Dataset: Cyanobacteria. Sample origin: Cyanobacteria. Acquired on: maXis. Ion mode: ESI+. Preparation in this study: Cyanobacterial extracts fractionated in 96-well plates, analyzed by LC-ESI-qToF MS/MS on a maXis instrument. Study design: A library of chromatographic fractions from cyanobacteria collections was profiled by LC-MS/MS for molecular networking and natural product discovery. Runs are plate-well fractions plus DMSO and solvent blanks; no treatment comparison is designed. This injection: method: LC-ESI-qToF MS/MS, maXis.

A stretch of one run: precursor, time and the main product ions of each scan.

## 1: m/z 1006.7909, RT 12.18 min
976.805 : 6;
901.802 : 7;
868.805 : 7;
838.849 : 10;
770.875 : 9;
765.592 : 6;
734.820 : 7;
702.866 : 23;
693.763 : 6;
566.883 : 14;
526.935 : 7;
474.434 : 7;
467.521 : 6;
430.910 : 12;
425.225 : 7;
413.235 : 7;
363.930 : 7;
362.927 : 36;
294.940 : 18;
243.938 : 7;
236.969 : 8;
226.949 : 100

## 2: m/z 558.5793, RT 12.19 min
556.479 : 17;
556.445 : 26;
556.356 : 17;
555.851 : 17;
555.555 : 18;
555.337 : 20;
554.584 : 17;
511.373 : 27;
495.421 : 17;
480.521 : 17;
422.914 : 17;
420.884 : 41;
383.257 : 16;
352.901 : 26;
346.341 : 20;
329.847 : 16;
323.369 : 18;
308.288 : 16;
287.200 : 19;
226.951 : 100;
173.165 : 16;
158.959 : 17

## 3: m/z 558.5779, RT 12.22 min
556.914 : 71;
556.557 : 54;
556.406 : 51;
555.834 : 100;
555.434 : 80;
555.373 : 68;
555.327 : 63;
554.878 : 74;
516.512 : 80;
495.136 : 71;
489.073 : 45;
483.308 : 54;
434.891 : 74;
425.893 : 55;
357.676 : 65;
320.187 : 63;
288.953 : 66;
226.949 : 72;
184.883 : 57;
158.963 : 66

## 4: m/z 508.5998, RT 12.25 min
506.551 : 100;
506.382 : 52;
505.510 : 81;
505.429 : 57;
504.798 : 67;
498.886 : 55;
492.525 : 55;
471.116 : 61;
292.033 : 58;
258.309 : 67;
256.855 : 93;
256.297 : 90;
256.263 : 55;
235.131 : 60;
232.122 : 85;
226.953 : 52;
172.116 : 70;
135.049 : 63

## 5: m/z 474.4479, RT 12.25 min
472.487 : 94;
457.430 : 54;
446.424 : 50;
430.417 : 48;
429.435 : 100;
428.422 : 95;
388.346 : 49;
351.323 : 44;
350.299 : 67;
320.293 : 44;
304.293 : 62;
297.301 : 45;
296.290 : 42;
268.973 : 45;
250.175 : 42;
226.948 : 41;
173.134 : 51;
164.111 : 45;
162.085 : 40;
127.052 : 48;
126.051 : 55;
116.048 : 46

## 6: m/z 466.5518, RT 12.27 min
464.521 : 22;
464.280 : 23;
460.202 : 21;
430.912 : 43;
422.265 : 19;
354.806 : 18;
293.681 : 19;
283.323 : 20;
242.283 : 24;
226.948 : 100;
158.960 : 43;
154.004 : 19

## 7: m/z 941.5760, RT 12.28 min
923.525 : 11;
909.510 : 11;
702.859 : 21;
644.260 : 10;
627.255 : 11;
586.240 : 12;
585.230 : 12;
559.219 : 14;
551.255 : 16;
514.229 : 11;
498.898 : 15;
498.239 : 13;
479.398 : 11;
430.905 : 12;
406.966 : 11;
368.232 : 10;
364.928 : 10;
362.921 : 44;
227.956 : 10;
226.950 : 100;
158.980 : 12;
158.972 : 12

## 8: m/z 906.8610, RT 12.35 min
838.830 : 8;
770.849 : 16;
702.866 : 14;
634.875 : 14;
630.227 : 8;
629.222 : 12;
627.233 : 12;
612.432 : 9;
605.306 : 8;
578.232 : 8;
569.225 : 9;
567.215 : 23;
566.888 : 9;
498.900 : 11;
461.249 : 7;
430.913 : 22;
369.153 : 10;
362.926 : 45;
305.163 : 8;
227.950 : 17;
226.950 : 100;
180.035 : 8

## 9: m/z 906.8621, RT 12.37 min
903.645 : 9;
888.592 : 9;
885.548 : 9;
839.810 : 11;
838.838 : 15;
772.862 : 8;
770.850 : 35;
702.862 : 30;
635.916 : 15;
634.879 : 65;
629.248 : 9;
627.245 : 10;
626.238 : 15;
567.211 : 12;
566.884 : 23;
498.905 : 41;
430.912 : 34;
363.925 : 13;
362.923 : 32;
294.933 : 16;
226.949 : 100;
158.962 : 12

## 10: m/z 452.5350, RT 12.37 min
450.479 : 100;
398.301 : 74;
336.327 : 78;
294.935 : 82;
261.016 : 98;
259.023 : 82;
256.298 : 86;
249.917 : 98;
231.240 : 76;
216.917 : 82;
205.002 : 92;
191.835 : 86

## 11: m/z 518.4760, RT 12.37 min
515.541 : 53;
515.479 : 25;
500.458 : 23;
472.456 : 24;
405.836 : 27;
394.341 : 27;
376.320 : 22;
374.381 : 22;
362.924 : 22;
347.307 : 21;
313.326 : 21;
270.316 : 66;
270.272 : 32;
263.117 : 22;
243.934 : 22;
226.947 : 100;
223.066 : 22;
218.921 : 22;
162.111 : 21;
161.136 : 40;
143.108 : 22;
46.991 : 25

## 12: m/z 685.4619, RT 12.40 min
682.531 : 22;
674.639 : 22;
651.444 : 23;
621.395 : 42;
620.536 : 17;
615.618 : 27;
605.893 : 22;
599.366 : 28;
466.526 : 25;
447.900 : 32;
431.907 : 24;
430.915 : 100;
417.380 : 29;
375.147 : 25;
362.921 : 42;
320.860 : 24;
294.938 : 27;
227.953 : 24;
226.951 : 88;
200.129 : 28;
159.119 : 28;
158.966 : 29

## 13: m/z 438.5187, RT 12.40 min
421.354 : 73;
398.721 : 75;
389.857 : 100;
372.012 : 79;
302.170 : 66;
301.178 : 66;
301.015 : 68;
298.312 : 95;
284.289 : 77;
271.043 : 70;
253.874 : 96;
204.959 : 64

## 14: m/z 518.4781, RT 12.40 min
516.545 : 52;
516.508 : 82;
516.354 : 35;
515.354 : 26;
502.408 : 29;
478.381 : 24;
382.301 : 25;
294.285 : 23;
284.312 : 23;
270.309 : 75;
270.277 : 64;
243.941 : 47;
226.948 : 100;
219.171 : 23;
216.917 : 37;
177.121 : 28;
158.964 : 32;
156.068 : 25;
137.127 : 26;
133.101 : 28;
121.060 : 31;
51.057 : 33

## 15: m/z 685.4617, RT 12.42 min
683.480 : 40;
652.410 : 49;
620.913 : 50;
616.552 : 45;
608.409 : 33;
475.372 : 51;
473.828 : 57;
430.908 : 59;
363.934 : 37;
362.935 : 48;
362.907 : 39;
292.686 : 46;
226.949 : 100;
158.964 : 39;
135.049 : 57

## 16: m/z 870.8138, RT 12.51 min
868.556 : 11;
867.548 : 12;
864.834 : 10;
832.282 : 9;
785.309 : 9;
634.865 : 19;
595.273 : 9;
594.807 : 8;
566.891 : 25;
535.244 : 8;
498.899 : 20;
482.021 : 9;
430.912 : 31;
414.238 : 9;
362.925 : 19;
352.897 : 9;
296.135 : 8;
294.930 : 13;
228.951 : 10;
228.274 : 8;
226.948 : 100;
158.962 : 29

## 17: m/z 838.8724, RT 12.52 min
838.883 : 11;
772.865 : 5;
770.882 : 17;
758.825 : 5;
703.898 : 10;
702.971 : 5;
702.893 : 48;
635.908 : 7;
634.902 : 23;
568.909 : 8;
567.930 : 5;
566.910 : 49;
499.929 : 9;
498.920 : 20;
431.951 : 6;
430.930 : 48;
362.940 : 24;
294.949 : 6;
227.962 : 10;
226.959 : 100;
158.967 : 11;
135.075 : 5
